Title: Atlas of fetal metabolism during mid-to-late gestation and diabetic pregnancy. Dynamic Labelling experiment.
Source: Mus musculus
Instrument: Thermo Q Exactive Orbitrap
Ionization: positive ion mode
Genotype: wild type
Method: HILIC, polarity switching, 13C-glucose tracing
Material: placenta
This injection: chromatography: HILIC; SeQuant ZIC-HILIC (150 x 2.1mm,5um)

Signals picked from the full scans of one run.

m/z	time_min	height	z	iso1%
193.158	18.64	3.4e3	-	-
253.179	18.64	3.0e3	-	-
571.950	18.64	2.8e3	-	-
496.868	18.69	3.1e3	-	-
102.013	18.75	6.5e4	-	-
256.983	18.75	1.5e4	-	-
690.793	18.75	6.2e3	-	-
212.164	18.75	3.6e3	-	-
356.891	18.75	3.6e3	-	-
534.840	18.75	3.2e3	-	-
279.101	18.75	3.2e3	-	-
166.086	18.75	3.1e3	-	-
181.086	18.75	3.1e3	-	-
431.889	18.75	2.4e3	-	-
212.084	18.80	4.6e4	-	-
476.836	18.80	3.7e3	-	-
379.873	18.80	3.3e3	-	-
317.933	18.80	2.7e3	-	-
184.097	18.80	2.5e3	-	-
338.907	18.86	8.6e3	-	-
335.944	18.86	4.0e3	-	-
133.097	18.86	3.2e3	-	-
168.102	18.86	3.0e3	-	-
438.853	18.86	2.5e3	-	-
112.076	18.91	7.8e3	-	-
220.181	18.91	6.2e3	-	-
161.050	18.91	4.5e3	-	-
240.170	18.91	3.3e3	-	-
322.904	18.91	3.3e3	-	-
352.936	18.91	3.3e3	-	-
140.107	18.91	3.0e3	-	-
110.105	18.91	2.8e3	-	-
213.111	18.91	2.7e3	-	-
186.185	18.91	2.6e3	-	-
136.021	18.96	4.5e4	-	-
375.936	18.96	1.4e4	-	-
280.983	18.96	6.9e3	-	-
108.045	18.96	3.5e3	-	-
126.054	18.96	2.9e3	-	-
223.096	18.96	2.8e3	-	-
121.027	19.02	3.7e3	-	-
130.122	19.02	3.4e3	-	-
156.990	19.02	3.2e3	-	-
250.891	19.02	3.0e3	-	-
240.122	19.02	2.8e3	-	-
291.169	19.02	2.8e3	-	-
298.914	19.02	2.8e3	-	-
297.925	19.07	7.2e3	-	-
452.320	19.07	3.6e3	-	-
313.941	19.07	2.6e3	-	-
212.062	19.13	5.2e3	-	-
101.071	19.13	3.5e3	-	-
366.868	19.13	3.0e3	-	-
158.096	19.18	3.6e3	-	-
496.868	19.18	3.6e3	-	-
231.134	19.18	3.4e3	-	-
299.956	19.18	3.4e3	-	-
179.106	19.18	3.1e3	-	-
95.040	19.18	2.6e3	-	-
130.032	19.18	2.6e3	-	-
96.045	19.24	3.4e3	-	-
431.890	19.24	2.8e3	-	-
261.159	19.24	2.7e3	-	-
346.981	19.29	4.3e3	-	-
264.158	19.29	3.5e3	-	-
172.169	19.29	2.9e3	-	-
554.814	19.34	7.2e3	-	-
120.056	19.34	3.5e3	-	-
392.286	19.34	3.0e3	-	-
81.045	19.34	2.5e3	-	-
198.001	19.40	5.6e4	-	-
95.061	19.40	5.4e4	-	-
257.967	19.40	2.4e4	-	-
410.017	19.40	4.1e3	-	-
153.066	19.40	3.6e3	-	-
136.112	19.40	3.4e3	-	-
279.100	19.40	3.3e3	-	-
188.175	19.40	2.9e3	-	-
200.184	19.40	2.8e3	-	-
223.168	19.45	3.7e3	-	-
105.070	19.45	2.8e3	-	-
215.016	19.45	2.5e3	-	-
212.072	19.50	3.3e3	-	-
209.154	19.50	3.3e3	-	-
571.950	19.50	2.7e3	-	-
262.143	19.56	3.6e3	-	-
454.855	19.56	3.5e3	-	-
195.138	19.56	3.3e3	-	-
276.932	19.56	3.2e3	-	-
304.899	19.56	3.2e3	-	-
186.112	19.56	3.1e3	-	-
171.120	19.56	3.1e3	-	-
277.094	19.56	3.0e3	-	-
173.017	19.56	2.7e3	-	-
256.933	19.62	1.4e4	-	-
275.943	19.62	7.9e3	-	-
366.868	19.62	4.5e3	-	-
170.081	19.62	3.2e3	-	-
244.132	19.62	2.9e3	-	-
149.132	19.62	2.7e3	-	-
